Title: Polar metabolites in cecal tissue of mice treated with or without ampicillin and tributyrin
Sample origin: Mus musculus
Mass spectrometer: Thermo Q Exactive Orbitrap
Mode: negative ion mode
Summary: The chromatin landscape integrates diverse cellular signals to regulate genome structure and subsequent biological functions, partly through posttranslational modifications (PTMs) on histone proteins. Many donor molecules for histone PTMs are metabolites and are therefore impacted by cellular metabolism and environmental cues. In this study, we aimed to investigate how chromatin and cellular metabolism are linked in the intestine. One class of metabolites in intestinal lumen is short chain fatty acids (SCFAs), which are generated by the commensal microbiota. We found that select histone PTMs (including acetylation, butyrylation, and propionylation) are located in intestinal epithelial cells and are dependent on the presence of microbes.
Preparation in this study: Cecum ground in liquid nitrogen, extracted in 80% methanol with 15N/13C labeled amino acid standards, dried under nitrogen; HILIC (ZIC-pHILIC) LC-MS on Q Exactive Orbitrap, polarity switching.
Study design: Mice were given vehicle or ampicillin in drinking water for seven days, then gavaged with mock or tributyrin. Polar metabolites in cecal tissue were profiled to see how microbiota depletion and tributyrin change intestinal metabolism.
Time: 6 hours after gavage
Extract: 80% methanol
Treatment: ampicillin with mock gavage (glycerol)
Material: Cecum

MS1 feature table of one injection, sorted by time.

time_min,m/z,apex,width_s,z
4.93,816.576,1.2e5,22,1
4.93,568.269,8.2e4,26,-
4.93,700.501,8.1e4,64,-
4.93,520.378,6.0e4,11,-
4.93,578.347,5.4e4,9,-
4.93,606.378,4.8e4,11,-
4.95,214.145,1.3e5,11,-
4.95,108.040,5.0e4,24,-
4.96,816.541,4.9e4,46,-
4.96,844.608,4.9e4,24,-
4.98,59.014,1.8e5,228,-
4.98,61.008,1.5e5,9,-
4.98,163.025,1.3e5,11,-
4.98,175.062,1.0e5,27,-
4.98,277.060,9.1e4,13,-
4.98,127.051,6.3e4,29,-
4.98,134.895,5.2e4,31,-
4.98,119.062,4.6e4,24,-
4.99,723.495,1.0e5,37,-
4.99,855.596,9.8e4,62,-
4.99,752.559,7.0e4,79,-
4.99,800.545,6.6e4,48,-
4.99,580.361,5.0e4,15,-
4.99,833.610,4.7e4,60,-
5.01,121.030,1.4e5,51,-
5.02,465.304,1.0e5,44,-
5.02,740.524,1.0e5,69,-
5.02,716.524,6.1e4,37,-
5.02,720.498,6.0e4,66,-
5.02,765.527,5.8e4,73,-
5.02,721.480,4.5e4,42,-
5.04,65.998,3.3e5,18,-
5.04,136.052,1.7e5,15,-
5.04,114.020,1.2e5,124,-
5.04,177.078,5.0e4,38,-
5.04,140.047,4.6e4,24,-
5.05,776.548,8.1e4,71,-
5.07,137.036,1.1e5,27,-
5.07,84.020,4.9e4,13,-
5.08,806.584,5.6e4,66,-
5.08,871.592,5.6e4,68,1
5.08,868.572,5.4e4,71,-
5.10,61.008,1.5e5,9,-
5.10,114.936,1.2e5,9,-
5.10,60.931,4.8e4,46,-
5.11,728.560,6.8e4,69,-
5.11,792.543,5.8e4,57,1
5.13,60.978,9.6e4,7,-
5.14,854.592,1.7e5,73,-
5.14,848.601,6.5e4,60,-
5.14,778.578,5.5e4,75,-
5.16,184.025,4.7e4,11,-
5.17,845.575,7.2e4,60,-
5.17,698.486,5.1e4,57,-
5.19,93.010,8.6e4,11,-
5.19,100.041,4.8e4,62,-
5.19,94.041,4.7e4,27,-
5.20,843.560,7.8e4,69,-
5.20,850.561,7.3e4,60,-
5.22,60.977,1.6e5,7,-
5.22,135.031,5.8e4,24,-
5.22,152.047,5.0e4,38,-
5.23,866.556,4.8e4,53,-
5.26,328.664,6.1e4,40,-
5.26,870.588,9.9e4,71,-
5.26,701.535,4.9e4,57,-
5.29,61.009,1.4e5,9,-
5.29,285.040,6.7e4,18,-
5.29,93.010,5.4e4,7,-
5.29,249.008,5.0e4,24,-
5.29,853.580,5.1e4,62,-
5.32,121.030,1.5e5,7,-
5.32,772.528,6.7e4,81,-
5.32,647.019,5.2e4,20,1
5.32,741.528,4.6e4,79,-
5.35,95.986,5.0e4,42,-
5.35,847.591,1.0e5,66,-
5.35,645.022,5.7e4,18,-
5.38,72.995,1.6e5,7,-
5.38,61.009,9.4e4,7,-
5.38,461.997,2.9e5,20,-
5.38,606.060,1.1e5,17,1
5.38,635.136,8.0e4,22,1
5.38,657.332,8.0e4,26,1
5.38,828.996,6.8e4,15,-
5.38,830.994,6.2e4,16,-
5.41,143.035,1.6e5,11,-
5.41,432.981,1.6e5,20,1
5.41,430.984,1.4e5,18,-
5.41,99.045,5.8e4,18,-
5.41,748.112,4.3e5,16,1
5.41,793.020,3.2e5,15,1
5.41,791.023,1.9e5,15,1
5.41,602.045,1.1e5,16,1
5.41,600.049,1.1e5,18,-
5.41,633.139,9.0e4,20,-
5.41,512.943,6.1e4,22,1
5.41,576.030,4.5e4,26,-
5.44,111.009,2.9e5,9,-
5.44,202.109,2.1e5,27,1
5.44,60.977,1.5e5,22,-
5.44,61.008,1.2e5,9,-
5.44,210.044,7.1e4,27,-
5.44,151.051,4.8e4,16,-
5.44,483.152,1.9e5,26,1
5.44,797.014,1.3e5,15,1
5.44,477.104,1.2e5,24,1
5.44,587.035,8.4e4,22,1
5.44,715.231,5.7e4,31,1
5.44,598.123,4.9e4,16,-
5.44,597.018,4.8e4,20,-
5.47,142.958,4.1e5,26,-
5.47,157.051,3.9e5,11,1
5.47,261.134,1.2e5,16,-
5.47,113.061,6.2e4,11,-
5.47,665.284,1.1e5,33,-
5.47,604.042,6.3e4,15,-
5.47,613.033,5.0e4,16,-
5.47,615.029,4.8e4,16,-
5.50,144.955,1.5e5,22,-
5.50,60.978,1.1e5,5,-
5.51,617.274,2.2e5,22,1
5.51,544.963,1.6e5,18,-
5.53,68.014,3.0e5,24,-
5.53,173.998,2.5e5,13,2
5.53,66.010,1.9e5,11,-
5.53,269.045,1.5e5,16,1
5.53,69.009,1.4e5,22,-
5.53,93.010,8.7e4,7,-
5.53,104.026,4.6e4,27,-
5.53,94.041,4.5e4,22,-
5.54,522.119,1.2e5,24,1
5.56,134.047,4.1e5,11,-
5.56,270.125,2.1e5,26,1
5.56,72.995,1.9e5,16,-
5.56,233.039,1.6e5,20,-
5.56,114.936,1.5e5,15,-
5.56,206.082,8.8e4,20,-
5.56,314.115,8.7e4,20,-
5.57,697.212,1.1e5,16,-
5.57,714.509,6.3e4,73,-
5.57,544.269,4.7e4,31,1
5.59,351.018,5.4e4,11,-
5.59,217.018,4.8e4,22,-
5.60,454.290,1.2e5,70,-
5.62,234.064,1.6e5,15,2
5.62,236.093,1.6e5,16,-
5.62,61.009,1.3e5,9,-
5.62,407.280,1.1e5,70,-
5.62,132.049,1.1e5,20,-
5.62,122.036,9.4e4,7,-
5.63,517.229,3.0e5,27,-
5.63,525.303,2.7e5,29,1
5.63,507.224,1.1e5,22,1
5.63,563.235,6.9e4,27,-
5.63,666.287,5.0e4,35,-
5.65,60.978,6.8e4,5,-
5.65,287.612,4.8e4,22,-
5.66,453.286,3.9e5,70,-
5.66,469.136,5.6e4,20,1
5.69,507.151,1.5e5,18,1
5.69,569.274,1.1e5,20,-
5.69,520.268,1.0e5,24,1
5.69,593.274,8.1e4,18,1
5.69,518.233,7.8e4,26,-
5.71,172.098,2.0e5,20,-
5.71,159.103,1.1e5,18,-
5.71,180.016,9.2e4,22,-
5.71,247.072,7.4e4,24,-
5.72,572.326,2.0e5,22,1
5.72,663.268,7.7e4,29,1
5.72,557.310,5.1e4,18,-
5.74,322.123,1.4e5,22,1
5.74,97.066,9.2e4,16,-
5.74,360.239,5.6e4,16,-
5.75,609.365,7.1e4,27,-
5.75,643.228,6.1e4,18,-
5.77,131.071,2.4e5,26,1
5.77,138.056,1.2e5,18,-
5.77,93.010,5.8e4,15,-
5.77,204.030,4.6e4,16,-
5.78,528.264,2.2e5,61,-
5.78,486.238,5.0e4,15,-
5.80,299.008,1.3e5,26,-
5.81,552.240,5.6e4,20,-
5.83,114.936,1.5e5,9,-
5.83,61.009,1.3e5,7,-
5.83,125.991,1.3e5,24,-
5.83,60.979,1.2e5,7,-
5.83,166.000,5.2e4,11,-
5.84,517.284,3.2e5,22,1
5.84,519.245,2.1e5,26,1
5.84,579.322,1.7e5,22,-
5.84,593.188,1.1e5,18,-
5.84,707.338,4.7e4,18,-
5.86,131.036,1.7e5,5,-
5.86,122.036,1.4e5,9,-
5.86,377.197,9.0e4,20,-
5.86,141.019,6.0e4,52,-
5.87,536.267,9.7e4,22,1
